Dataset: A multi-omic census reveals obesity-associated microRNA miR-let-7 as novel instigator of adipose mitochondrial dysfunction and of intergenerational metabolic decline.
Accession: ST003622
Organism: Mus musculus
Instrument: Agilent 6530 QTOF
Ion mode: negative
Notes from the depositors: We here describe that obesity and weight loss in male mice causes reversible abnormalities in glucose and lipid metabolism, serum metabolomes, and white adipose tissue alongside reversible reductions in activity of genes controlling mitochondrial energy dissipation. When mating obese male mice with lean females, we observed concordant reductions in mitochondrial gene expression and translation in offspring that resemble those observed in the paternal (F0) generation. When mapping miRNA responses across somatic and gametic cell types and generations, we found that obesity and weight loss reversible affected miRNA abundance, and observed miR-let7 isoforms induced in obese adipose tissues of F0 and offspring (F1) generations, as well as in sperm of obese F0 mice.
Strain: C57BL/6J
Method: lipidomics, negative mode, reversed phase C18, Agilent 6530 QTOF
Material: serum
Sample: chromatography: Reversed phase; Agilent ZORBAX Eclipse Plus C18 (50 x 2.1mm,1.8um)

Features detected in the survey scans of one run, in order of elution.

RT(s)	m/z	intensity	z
613	220.999	2.0e3	-
613	440.999	2.0e3	-
613	581.033	1.4e3	-
613	523.003	1.8e3	-
613	772.997	1.4e3	-
613	195.083	1.3e3	-
613	159.111	1.2e3	-
614	838.784	1.3e3	1
614	778.762	1.2e3	1
614	794.757	1.8e3	1
614	277.182	1.8e3	-
614	605.004	1.5e3	-
615	202.030	1.5e3	-
615	301.009	1.4e3	-
615	139.006	1.1e3	-
615	234.976	1.2e3	-
615	663.017	1.2e3	-
615	776.613	1.1e3	-
616	687.005	1.4e3	-
616	337.231	1.4e3	-
616	826.994	1.2e3	-
617	155.001	3.0e3	-
617	892.833	1.4e3	1
617	217.122	2.8e3	-
617	471.021	1.3e3	-
618	225.021	1.6e3	-
618	212.098	1.2e3	-
618	284.267	1.1e3	-
618	283.033	3.3e3	-
618	159.076	2.0e3	-
618	238.999	1.5e3	-
619	499.033	1.4e3	-
619	219.007	1.4e3	-
619	227.201	1.2e3	-
619	649.008	1.8e3	-
619	367.004	1.7e3	-
620	203.027	1.9e3	-
620	307.027	1.7e3	-
620	961.036	1.1e3	-
620	553.029	1.1e3	-
621	520.968	1.5e3	-
621	146.968	1.5e3	-
621	308.003	1.2e3	-
621	192.960	1.2e3	-
621	161.044	1.1e3	-
621	417.036	2.2e3	-
622	447.029	2.2e3	-
622	155.031	1.6e3	-
622	375.177	1.4e3	-
622	478.990	1.3e3	-
622	396.987	1.3e3	-
622	233.030	1.2e3	-
622	430.156	1.2e3	-
622	483.138	1.1e3	-
623	155.028	1.8e3	-
623	142.115	1.2e3	-
623	663.021	1.3e3	-
623	156.027	1.2e3	-
624	622.004	1.1e3	-
624	449.007	2.0e3	-
624	297.082	1.7e3	-
624	403.118	1.4e3	-
624	195.085	1.3e3	-
625	531.009	1.9e3	-
625	219.008	1.5e3	-
626	389.028	1.6e3	-
626	238.996	1.2e3	-
626	472.005	1.2e3	-
626	581.027	1.3e3	-
626	745.007	1.3e3	-
626	826.996	1.2e3	-
627	202.029	1.2e3	-
627	808.775	1.1e3	-
627	219.005	1.7e3	-
627	225.996	1.2e3	-
627	160.059	1.2e3	-
628	282.250	1.6e3	-
628	337.230	1.4e3	-
628	467.306	1.2e3	-
628	381.168	1.3e3	-
628	772.994	1.1e3	-
629	401.136	1.3e3	-
629	423.138	1.3e3	-
629	303.002	1.2e3	-
629	182.990	1.3e3	-
629	611.019	1.1e3	-
630	253.032	2.2e3	-
630	454.119	1.4e3	-
630	238.998	1.3e3	-
630	766.982	1.3e3	-
630	100.998	2.1e3	-
630	341.110	2.1e3	-
630	356.966	1.6e3	-
630	181.070	1.4e3	-
630	906.847	1.3e3	-
631	276.992	2.5e3	-
632	403.117	1.2e3	-
632	948.990	1.1e3	-
632	242.066	1.1e3	-
633	202.029	1.3e3	-
